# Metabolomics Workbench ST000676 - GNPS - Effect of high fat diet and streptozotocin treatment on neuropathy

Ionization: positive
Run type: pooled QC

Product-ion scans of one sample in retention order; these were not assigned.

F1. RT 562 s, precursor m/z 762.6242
1) 745.6316 / 203
2) 727.6227 / 47
3) 702.6039 / 54
4) 680.6226 / 829
5) 601.5201 / 592
6) 575.5028 / 166
7) 573.4886 / 349
8) 547.4755 / 109
9) 545.4571 / 350
10) 519.4424 / 170
11) 517.4252 / 230
12) 493.4296 / 29
13) 491.4098 / 386
14) 489.3940 / 151
15) 467.4108 / 170
16) 465.3946 / 999
17) 463.3788 / 565
18) 263.2378 / 45

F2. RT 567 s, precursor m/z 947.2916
1) 947.7628 / 999
2) 947.6235 / 17
3) 947.2901 / 112
4) 946.7561 / 159

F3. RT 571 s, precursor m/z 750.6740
1) 750.6740 / 999
2) 748.2999 / 5
3) 603.5402 / 5
4) 589.5212 / 6
5) 575.5028 / 17
6) 563.5002 / 8
7) 561.4999 / 6
8) 549.4862 / 40
9) 521.4578 / 7
10) 505.4250 / 9
11) 493.4249 / 13
12) 491.4093 / 13
13) 479.4069 / 11
14) 477.3927 / 31
15) 463.3795 / 6
16) 453.3914 / 27
17) 451.3790 / 17
18) 88.1130 / 189

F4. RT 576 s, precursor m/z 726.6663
1) 726.6630 / 999
2) 685.4504 / 7
3) 685.4332 / 10
4) 565.5016 / 5
5) 537.4879 / 113
6) 523.4824 / 12
7) 523.4616 / 6
8) 509.4571 / 191
9) 495.4407 / 30
10) 481.4270 / 175
11) 467.4084 / 196
12) 453.3944 / 120
13) 441.3961 / 6
14) 439.3755 / 43
15) 88.1120 / 34

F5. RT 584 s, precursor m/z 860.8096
1) 843.7042 / 233
2) 825.6973 / 19
3) 615.4992 / 19
4) 603.5345 / 29
5) 601.5180 / 39
6) 589.4763 / 18
7) 587.4669 / 37
8) 577.5154 / 105
9) 575.5020 / 137
10) 573.4865 / 33
11) 561.4533 / 16
12) 549.4867 / 999
13) 547.4740 / 26
14) 313.2738 / 23
15) 88.1125 / 40

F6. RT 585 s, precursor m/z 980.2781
1) 980.2787 / 999
2) 963.8364 / 20
3) 922.7147 / 18
4) 922.6892 / 40
5) 898.7033 / 330
6) 897.6984 / 47
7) 895.7396 / 22
8) 895.7096 / 23
9) 822.7034 / 16
10) 822.6647 / 90
11) 821.6721 / 17
12) 577.5076 / 27
13) 503.1080 / 32
14) 503.0896 / 20
15) 429.0823 / 98
16) 355.0733 / 51
17) 281.0473 / 53
18) 221.0840 / 38

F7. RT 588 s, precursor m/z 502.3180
1) 502.3195 / 999
2) 485.3470 / 365
3) 467.3819 / 126
4) 361.2750 / 49
5) 359.2150 / 12
6) 359.1970 / 49
7) 281.0697 / 33
8) 264.2675 / 79
9) 247.2099 / 31
10) 165.0862 / 25
11) 133.0849 / 30
12) 89.0578 / 6
13) 88.1130 / 381

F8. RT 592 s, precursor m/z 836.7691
1) 836.7592 / 999
2) 819.7075 / 23
3) 612.8774 / 8
4) 605.5510 / 33
5) 579.5394 / 6
6) 577.5198 / 376
7) 575.5095 / 19
8) 563.4681 / 19
9) 551.4996 / 29
10) 549.4868 / 114
11) 533.7496 / 9
12) 532.7458 / 16
13) 523.4747 / 20
14) 521.4554 / 9
15) 88.1130 / 183

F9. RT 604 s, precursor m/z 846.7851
1) 829.7199 / 999
2) 811.7087 / 186
3) 603.5250 / 177
4) 602.5161 / 141
5) 601.5108 / 731
6) 600.5079 / 487
7) 577.5126 / 217
8) 576.5068 / 166
9) 575.4949 / 572
10) 574.4914 / 451
11) 573.4808 / 658
12) 572.4768 / 418
13) 551.4946 / 760
14) 550.4921 / 727
15) 549.4811 / 981
16) 548.4763 / 725
17) 547.4670 / 546
18) 546.4597 / 300

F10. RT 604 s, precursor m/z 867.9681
1) 851.7468 / 84
2) 851.7078 / 206
3) 623.5083 / 265
4) 603.5289 / 54
5) 601.5231 / 87
6) 599.5086 / 77
7) 597.4862 / 54
8) 595.4671 / 245
9) 594.5271 / 83
10) 580.5350 / 59
11) 564.7982 / 61
12) 552.4931 / 65
13) 549.4818 / 191
14) 547.4915 / 44
15) 547.4631 / 81
16) 523.4707 / 999
17) 521.4507 / 69
18) 311.2382 / 178

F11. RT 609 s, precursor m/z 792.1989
1) 775.8002 / 276
2) 775.6666 / 221
3) 774.8060 / 414
4) 774.7584 / 414
5) 757.4890 / 164
6) 575.5052 / 509
7) 575.4951 / 143
8) 575.4660 / 238
9) 551.4912 / 605
10) 547.4697 / 371
11) 519.4557 / 174
12) 519.4376 / 294
13) 495.4444 / 999
14) 495.4261 / 176
15) 493.4296 / 550
16) 492.5419 / 132
17) 492.5113 / 352
18) 184.0755 / 188

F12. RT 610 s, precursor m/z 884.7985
1) 881.9407 / 21
2) 867.7423 / 445
3) 849.7322 / 44
4) 826.6980 / 13
5) 625.5170 / 14
6) 613.5208 / 16
7) 601.5178 / 107
8) 599.5023 / 654
9) 597.4852 / 75
10) 589.5149 / 167
11) 587.5021 / 999
12) 585.4857 / 204
13) 575.5010 / 28
14) 561.4879 / 13
15) 337.2728 / 22
16) 325.2712 / 12
17) 263.2365 / 26
18) 261.2213 / 17

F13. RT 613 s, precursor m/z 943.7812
1) 926.8004 / 44
2) 908.8193 / 60
3) 885.6946 / 44
4) 877.7261 / 59
5) 825.7018 / 53
6) 602.5174 / 57
7) 549.4906 / 36
8) 548.4700 / 34
9) 102.1277 / 42
10) 89.1157 / 111
11) 88.1124 / 999

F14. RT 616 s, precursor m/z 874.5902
1) 871.9874 / 70
2) 857.7486 / 999
3) 856.7466 / 57
4) 839.7412 / 143
5) 603.5247 / 313
6) 602.5219 / 277
7) 601.5085 / 857
8) 600.5057 / 804
9) 599.5029 / 336
10) 579.5247 / 205
11) 578.5209 / 204
12) 577.5080 / 928
13) 576.5049 / 962
14) 575.4988 / 707
15) 574.4912 / 383
16) 573.4876 / 134
17) 264.2400 / 56
18) 263.2362 / 71

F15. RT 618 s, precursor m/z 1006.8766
1) 1006.8787 / 999
2) 989.9305 / 11
3) 989.8772 / 11
4) 989.8241 / 10
5) 946.7807 / 7
6) 946.7028 / 9
7) 905.7649 / 23
8) 905.7258 / 27
9) 877.7292 / 7
10) 605.5172 / 7
11) 603.5285 / 13
12) 602.5350 / 14
13) 602.5108 / 8
14) 601.5199 / 23
15) 600.5090 / 11
16) 599.5042 / 20
17) 102.1277 / 175
18) 60.0839 / 7

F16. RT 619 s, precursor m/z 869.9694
1) 853.7247 / 411
2) 811.6407 / 264
3) 782.6005 / 183
4) 782.5540 / 327
5) 603.5351 / 388
6) 599.5060 / 572
7) 597.4889 / 646
8) 595.4848 / 176
9) 589.5901 / 217
10) 577.5343 / 215
11) 575.5092 / 346
12) 575.4895 / 383
13) 573.4899 / 999
14) 572.5721 / 271
15) 571.4765 / 320
16) 547.4664 / 217
17) 337.2777 / 170
18) 265.2747 / 157

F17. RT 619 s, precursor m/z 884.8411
1) 867.7401 / 270
2) 866.8325 / 999
3) 625.5173 / 118
4) 611.5054 / 159
5) 599.5040 / 137
6) 597.4876 / 53
7) 589.5192 / 51
8) 587.5013 / 114
9) 586.5938 / 144
10) 585.4865 / 108
11) 575.5068 / 70
12) 565.5198 / 72
13) 563.5035 / 713
14) 551.5005 / 39
15) 537.4857 / 49
16) 287.2383 / 56
17) 269.2272 / 39
18) 264.2682 / 83

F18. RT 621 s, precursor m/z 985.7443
1) 985.7336 / 920
2) 927.7394 / 123
3) 903.7383 / 999
4) 827.7131 / 22
5) 102.1276 / 25

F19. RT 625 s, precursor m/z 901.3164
1) 901.3237 / 60
2) 884.7773 / 274
3) 883.7686 / 114
4) 628.5290 / 86
5) 627.5233 / 155
6) 626.5195 / 82
7) 604.5351 / 492
8) 603.5323 / 524
9) 602.5225 / 997
10) 601.5187 / 999
11) 600.5038 / 86
12) 599.5034 / 32
13) 580.5266 / 178
14) 579.5244 / 416
15) 578.5212 / 370
16) 577.5143 / 116
17) 339.2891 / 42
18) 288.2393 / 36

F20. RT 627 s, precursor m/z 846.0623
1) 829.7529 / 212
2) 827.7645 / 212
3) 758.5616 / 101
4) 601.5382 / 90
5) 600.4985 / 316
6) 575.5328 / 44
7) 575.4995 / 243
8) 573.4934 / 551
9) 572.4793 / 44
10) 551.5280 / 130
11) 551.5093 / 259
12) 549.4858 / 999
13) 548.4695 / 259
14) 547.4872 / 129
15) 547.4635 / 215
16) 547.4404 / 86
17) 243.2080 / 57
18) 184.0753 / 75

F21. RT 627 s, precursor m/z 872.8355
1) 869.9641 / 27
2) 855.7446 / 464
3) 853.7172 / 28
4) 837.7281 / 59
5) 627.5417 / 31
6) 605.5519 / 29
7) 601.5154 / 132
8) 599.5020 / 878
9) 577.5192 / 287
10) 575.5047 / 999
11) 573.4881 / 299
12) 571.4656 / 29
13) 551.5036 / 598
14) 549.4861 / 31
15) 337.2707 / 29
16) 313.2743 / 68
17) 287.2377 / 36
18) 261.2198 / 29

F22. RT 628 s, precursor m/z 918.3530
1) 918.3536 / 854
2) 915.4228 / 30
3) 615.8993 / 32
4) 614.9001 / 330
5) 613.8923 / 999
6) 612.8865 / 323
7) 611.9339 / 23
8) 611.8822 / 21
9) 88.1130 / 14

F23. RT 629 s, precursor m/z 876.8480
1) 873.9941 / 63
2) 859.7670 / 456
3) 841.7551 / 79
4) 605.5411 / 145
5) 604.5376 / 121
6) 603.5247 / 999
7) 602.5217 / 919
8) 601.5193 / 381
9) 579.5244 / 853
10) 578.5209 / 827
11) 577.5103 / 964
12) 576.5062 / 859
13) 575.5030 / 424
14) 574.4913 / 35
15) 314.2756 / 31
16) 265.2500 / 41
17) 264.2400 / 51
18) 263.2366 / 55

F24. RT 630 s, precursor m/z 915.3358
1) 915.3344 / 999
2) 912.4175 / 14
3) 896.8727 / 6
4) 614.8959 / 27
5) 613.8925 / 179
6) 612.8862 / 422
7) 611.8806 / 591
8) 610.8734 / 568
9) 609.8674 / 73
10) 59.0632 / 9

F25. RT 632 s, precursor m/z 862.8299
1) 860.0338 / 28
2) 845.7612 / 92
3) 617.5495 / 18
4) 603.5344 / 553
5) 591.5338 / 154
6) 589.5187 / 765
7) 577.5187 / 605
8) 575.5038 / 392
9) 565.5192 / 348
10) 563.5024 / 999
11) 561.4881 / 61
12) 549.4883 / 38
13) 339.2892 / 15
14) 313.2753 / 13
15) 265.2531 / 29
16) 263.2368 / 13
17) 251.2370 / 12
18) 239.2365 / 12

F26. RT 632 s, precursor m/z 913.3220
1) 913.3217 / 999
2) 896.7814 / 32
3) 895.8667 / 182
4) 894.8659 / 125
5) 626.5218 / 18
6) 625.5220 / 17
7) 615.6227 / 17
8) 614.6207 / 28
9) 613.8926 / 34
10) 612.8794 / 103
11) 611.8808 / 140
12) 610.8704 / 229
13) 609.8660 / 273
14) 608.8596 / 221
15) 607.8531 / 18
16) 592.5352 / 83
17) 591.5342 / 84
18) 264.2673 / 35

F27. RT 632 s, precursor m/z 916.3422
1) 916.3394 / 999
2) 913.4222 / 6
3) 614.8929 / 18
4) 613.8910 / 170
5) 612.8853 / 439
6) 611.8782 / 469
7) 610.8708 / 48

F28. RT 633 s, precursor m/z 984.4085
1) 984.4083 / 835
2) 981.7629 / 27
3) 967.6727 / 64
4) 102.1280 / 999
5) 88.1137 / 138

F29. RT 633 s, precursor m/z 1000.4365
1) 1000.4354 / 999
2) 983.8735 / 47
3) 983.8336 / 47
4) 965.6949 / 51
5) 932.7814 / 69
6) 919.5869 / 64
7) 913.8806 / 41
8) 895.8950 / 81
9) 894.8784 / 81
10) 894.8145 / 45
11) 699.5769 / 48
12) 679.5891 / 59
13) 655.5648 / 46
14) 653.5522 / 69
15) 627.5311 / 83
16) 118.0852 / 77
17) 102.0915 / 71
18) 88.1101 / 60

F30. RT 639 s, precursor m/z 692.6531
1) 675.6003 / 36
2) 371.3590 / 654
3) 370.3555 / 999
4) 369.3525 / 442
5) 288.2763 / 10
6) 260.2441 / 12
7) 259.2392 / 13
8) 244.2129 / 19
9) 243.2093 / 13
10) 234.2294 / 11
11) 203.1797 / 11
12) 175.1476 / 13
13) 162.1351 / 17
14) 161.1314 / 23
15) 149.1303 / 12
16) 148.1198 / 15
17) 147.1163 / 21
18) 135.1165 / 13

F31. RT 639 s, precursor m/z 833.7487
1) 833.7609 / 995
2) 815.7361 / 16
3) 773.5661 / 15
4) 604.5571 / 27
5) 588.5587 / 50
6) 579.5440 / 46
7) 578.5265 / 20
8) 577.5153 / 999
9) 560.5081 / 69
10) 559.5101 / 33
11) 551.5048 / 689
12) 549.5278 / 52
13) 549.5073 / 90
14) 537.5309 / 19
15) 536.5088 / 32
16) 343.1874 / 10

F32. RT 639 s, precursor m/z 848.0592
1) 830.7377 / 136
2) 760.5844 / 433
3) 602.5348 / 116
4) 577.5458 / 113
5) 577.5118 / 539
6) 576.5092 / 302
7) 575.5004 / 999
8) 574.5051 / 471
9) 573.4985 / 382
10) 551.5065 / 258
11) 550.5219 / 258
12) 550.4938 / 295
13) 549.5116 / 184
14) 549.4881 / 305
15) 549.4626 / 258
16) 548.4894 / 110
17) 548.4662 / 110
18) 547.4520 / 110

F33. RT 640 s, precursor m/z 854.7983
1) 854.7957 / 999
2) 837.7772 / 10
3) 696.5635 / 9
4) 609.5798 / 11
5) 608.5605 / 14
6) 583.5702 / 12
7) 582.5508 / 12
8) 581.5322 / 146
9) 580.5242 / 249
10) 579.5277 / 154
11) 578.5438 / 7
12) 578.5200 / 43
13) 555.5110 / 82
14) 554.5129 / 146
15) 553.5106 / 89
16) 552.5051 / 63
17) 551.4894 / 25
18) 524.4786 / 10

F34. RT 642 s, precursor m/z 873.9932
1) 857.7730 / 85
2) 856.7568 / 468
3) 603.5392 / 104
4) 603.5123 / 50
5) 602.5219 / 96
6) 601.5139 / 235
7) 600.5098 / 628
8) 599.5063 / 275
9) 591.5343 / 101
10) 578.5219 / 151
11) 577.5175 / 381
12) 576.5067 / 999
13) 575.5399 / 49
14) 575.5021 / 738
15) 574.5898 / 104
16) 574.4836 / 275
17) 369.3575 / 87
18) 252.2668 / 50

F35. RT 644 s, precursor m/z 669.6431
1) 372.3626 / 479
2) 371.3593 / 999
3) 370.3560 / 816
4) 369.3506 / 250
5) 288.2759 / 15
6) 259.2374 / 12
7) 245.2192 / 14
8) 244.2148 / 19
9) 243.2093 / 13
10) 176.1506 / 13
11) 175.1484 / 14
12) 162.1358 / 22
13) 161.1327 / 22
14) 149.1284 / 14
15) 148.1212 / 21
16) 147.1172 / 19
17) 136.1193 / 14
18) 135.1158 / 13

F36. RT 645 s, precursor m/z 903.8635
1) 900.9346 / 33
2) 886.7965 / 196
3) 868.7816 / 37
4) 630.5549 / 102
5) 629.5524 / 45
6) 608.5680 / 28
7) 606.5537 / 501
8) 605.5514 / 274
9) 604.5380 / 999
10) 603.5351 / 640
11) 602.5233 / 573
12) 601.5195 / 320
13) 580.5376 / 32
14) 578.5229 / 51
15) 577.5165 / 32
16) 576.5080 / 29
17) 339.2903 / 25
18) 265.2524 / 23

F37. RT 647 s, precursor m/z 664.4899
1) 647.6824 / 46
2) 647.5826 / 26
3) 647.5396 / 43
4) 646.6646 / 21
5) 646.6392 / 19
6) 629.5615 / 32
7) 629.5328 / 66
8) 608.3963 / 71
9) 496.2564 / 44
10) 440.2084 / 56
11) 369.3521 / 999
12) 367.3427 / 53
13) 247.2416 / 20
14) 243.2103 / 24
15) 189.1675 / 13
16) 161.1320 / 14
17) 147.1183 / 17
18) 135.1183 / 16

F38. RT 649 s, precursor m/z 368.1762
1) 323.3342 / 14
2) 323.3126 / 35
3) 309.9127 / 20
4) 255.2104 / 43
5) 227.1859 / 58
6) 222.9047 / 29
7) 174.1389 / 26
8) 102.1226 / 20
9) 101.0649 / 19
10) 90.1184 / 97
11) 89.1165 / 443
12) 88.1125 / 999

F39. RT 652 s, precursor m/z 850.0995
1) 815.6787 / 61
2) 604.5275 / 185
3) 603.5400 / 53
4) 578.5496 / 81
5) 578.5190 / 382
6) 577.5161 / 989
7) 576.5687 / 62
8) 576.5071 / 999
9) 576.4699 / 78
10) 575.5378 / 106
11) 575.5062 / 431
12) 552.5116 / 571
13) 551.5053 / 669
14) 550.5312 / 114
15) 550.5099 / 69
16) 550.4839 / 481
17) 549.5031 / 275
18) 549.4806 / 174

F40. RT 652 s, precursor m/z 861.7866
1) 861.7896 / 999
2) 857.7595 / 17
3) 844.7939 / 25
4) 844.7610 / 26
5) 605.5524 / 323
6) 602.5165 / 20
7) 590.5499 / 17
8) 588.5639 / 26
9) 588.5397 / 103
10) 587.5390 / 56
11) 579.5345 / 330
12) 577.5170 / 278
13) 576.5071 / 34
14) 564.5394 / 108
15) 563.5409 / 60
16) 562.5203 / 69
17) 561.5388 / 20
18) 239.2381 / 16

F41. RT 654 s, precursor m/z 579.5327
1) 579.5359 / 999
2) 301.1407 / 905
3) 253.2551 / 11
4) 71.0863 / 10

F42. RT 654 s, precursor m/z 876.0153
1) 858.7951 / 35
2) 858.7501 / 119
3) 604.5353 / 101
4) 603.5346 / 166
5) 602.5191 / 999
6) 601.5253 / 366
7) 578.5211 / 738
8) 577.5205 / 496
9) 576.5074 / 928
10) 575.5069 / 455

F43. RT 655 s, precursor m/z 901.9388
1) 898.8362 / 73
2) 884.8598 / 52
3) 884.8030 / 46
4) 884.7714 / 229
5) 628.5516 / 55
6) 628.5231 / 33
7) 606.5623 / 39
8) 604.5399 / 636
9) 603.5336 / 266
10) 602.6234 / 294
11) 602.5253 / 999
12) 601.5483 / 88
13) 601.5148 / 372
14) 600.4984 / 108
15) 599.5070 / 66
16) 578.5260 / 78
17) 577.5199 / 55
18) 252.2704 / 61

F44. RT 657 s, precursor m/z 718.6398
1) 658.8920 / 11
2) 397.3838 / 134
3) 369.3514 / 999
4) 259.2398 / 18
5) 257.2345 / 18
6) 243.2168 / 28
7) 233.2248 / 43
8) 193.1928 / 18
9) 189.1698 / 20
10) 184.0742 / 34
11) 175.1425 / 15
12) 161.1337 / 18
13) 151.1553 / 10
14) 149.1337 / 10
15) 147.1175 / 17
16) 121.0974 / 17

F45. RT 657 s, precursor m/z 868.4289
1) 866.0527 / 12
2) 581.5399 / 702
3) 580.5374 / 999
4) 579.5341 / 467
5) 578.6896 / 10
6) 254.2550 / 12
7) 253.2520 / 16

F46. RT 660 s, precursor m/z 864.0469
1) 846.8011 / 280
2) 618.5928 / 14
3) 604.5688 / 15
4) 604.5352 / 49
5) 603.5317 / 32
6) 592.5720 / 32
7) 591.5709 / 16
8) 590.5595 / 985
9) 589.5544 / 384
10) 578.5215 / 212
11) 577.5156 / 101
12) 566.5622 / 25
13) 564.5425 / 999
14) 563.5401 / 478
15) 562.5291 / 17
16) 307.3008 / 12
17) 289.2864 / 12

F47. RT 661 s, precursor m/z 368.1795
1) 333.2771 / 86
2) 281.0968 / 42
3) 102.1277 / 19
4) 90.1171 / 143
5) 89.1160 / 501
6) 88.1127 / 999

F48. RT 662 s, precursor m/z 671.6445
1) 669.4681 / 16
2) 393.2994 / 15
3) 372.3634 / 493
4) 371.3595 / 999
5) 370.3553 / 824
6) 369.3536 / 250
7) 369.1782 / 15
8) 303.2311 / 44
9) 287.2663 / 17
10) 260.2458 / 20
11) 259.2312 / 15
12) 220.2150 / 15
13) 204.1811 / 15
14) 162.1348 / 16
15) 161.1294 / 17
16) 149.1319 / 19
17) 148.1184 / 19
18) 135.1182 / 20

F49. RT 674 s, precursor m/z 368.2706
1) 368.2695 / 571
2) 333.9707 / 15
3) 323.3153 / 19
4) 323.3033 / 17
5) 281.0886 / 11
6) 199.9658 / 40
7) 102.1298 / 15
8) 90.1183 / 87
9) 89.1155 / 453
10) 88.1123 / 999

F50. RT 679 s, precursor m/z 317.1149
1) 317.1179 / 999
2) 300.2590 / 28
3) 300.2261 / 19
4) 300.1152 / 42
5) 282.2418 / 9
6) 271.0598 / 45
7) 258.2430 / 9
8) 256.9646 / 158
9) 210.9878 / 32
10) 186.9994 / 37
11) 128.9474 / 55
12) 102.0940 / 11
13) 102.0855 / 11
14) 98.9741 / 8
15) 95.0867 / 21
16) 88.1091 / 5

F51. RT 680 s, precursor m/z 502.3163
1) 502.3179 / 999
2) 485.3701 / 12
3) 485.3387 / 95
4) 401.3405 / 16
5) 359.2173 / 10
6) 323.2251 / 10
7) 165.0941 / 17
8) 88.1131 / 370
9) 57.0755 / 10

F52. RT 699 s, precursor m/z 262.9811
1) 262.9849 / 999
2) 246.1400 / 75
3) 203.0680 / 30
4) 180.9740 / 114
5) 162.0036 / 40
6) 143.0551 / 51
7) 143.0365 / 25
8) 143.0247 / 51
9) 142.9656 / 51
10) 132.1346 / 73
11) 104.9906 / 195
12) 101.0078 / 133
13) 83.0013 / 29
14) 82.9957 / 14

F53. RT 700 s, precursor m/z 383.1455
1) 383.1464 / 101
2) 301.1408 / 999
3) 102.1294 / 10

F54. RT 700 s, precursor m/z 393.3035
1) 333.0267 / 39
2) 315.0182 / 25
3) 297.9242 / 24
4) 281.1646 / 166
5) 280.1648 / 102
6) 263.1503 / 32
7) 262.1516 / 41
8) 261.1451 / 25
9) 205.0883 / 30
10) 169.0373 / 71
11) 168.0371 / 119
12) 167.0320 / 120
13) 151.0273 / 531
14) 150.0256 / 999
15) 149.0221 / 859
16) 72.0914 / 34
17) 71.0867 / 68
18) 57.0722 / 33

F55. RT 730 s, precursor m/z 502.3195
1) 502.3193 / 999
2) 500.7423 / 17
3) 485.4266 / 17
4) 485.3501 / 280
5) 467.4325 / 16
6) 467.4106 / 15
7) 467.3943 / 38
8) 467.3596 / 35
9) 440.9897 / 16
10) 359.2035 / 104
11) 301.1356 / 47
12) 291.2302 / 28
13) 247.2100 / 31
14) 221.1491 / 20
15) 177.1093 / 44
16) 165.0938 / 43
17) 111.0900 / 27
18) 88.1129 / 343

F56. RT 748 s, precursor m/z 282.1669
1) 282.1701 / 398
2) 265.2090 / 44
3) 265.1788 / 44
4) 247.1167 / 24
5) 208.0950 / 174
6) 207.0903 / 87
7) 206.0907 / 89
8) 199.1423 / 26
9) 180.9774 / 199
10) 162.0057 / 28
11) 152.0306 / 793
12) 151.0276 / 999
13) 150.0257 / 578
14) 149.0220 / 326
15) 122.0313 / 58
16) 121.0298 / 29
17) 115.0425 / 23
18) 88.1094 / 33

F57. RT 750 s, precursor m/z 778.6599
1) 778.6597 / 921
2) 761.6419 / 227
3) 760.7193 / 25
4) 760.6276 / 26
5) 743.6241 / 999
6) 731.5920 / 30
7) 725.6119 / 103
8) 725.5875 / 29
9) 713.5802 / 36
10) 696.5602 / 26
11) 579.5344 / 30
12) 491.3354 / 46
13) 473.3281 / 272
14) 461.2947 / 66
15) 237.0425 / 46
16) 221.0469 / 137
17) 209.0108 / 26
18) 193.0163 / 27
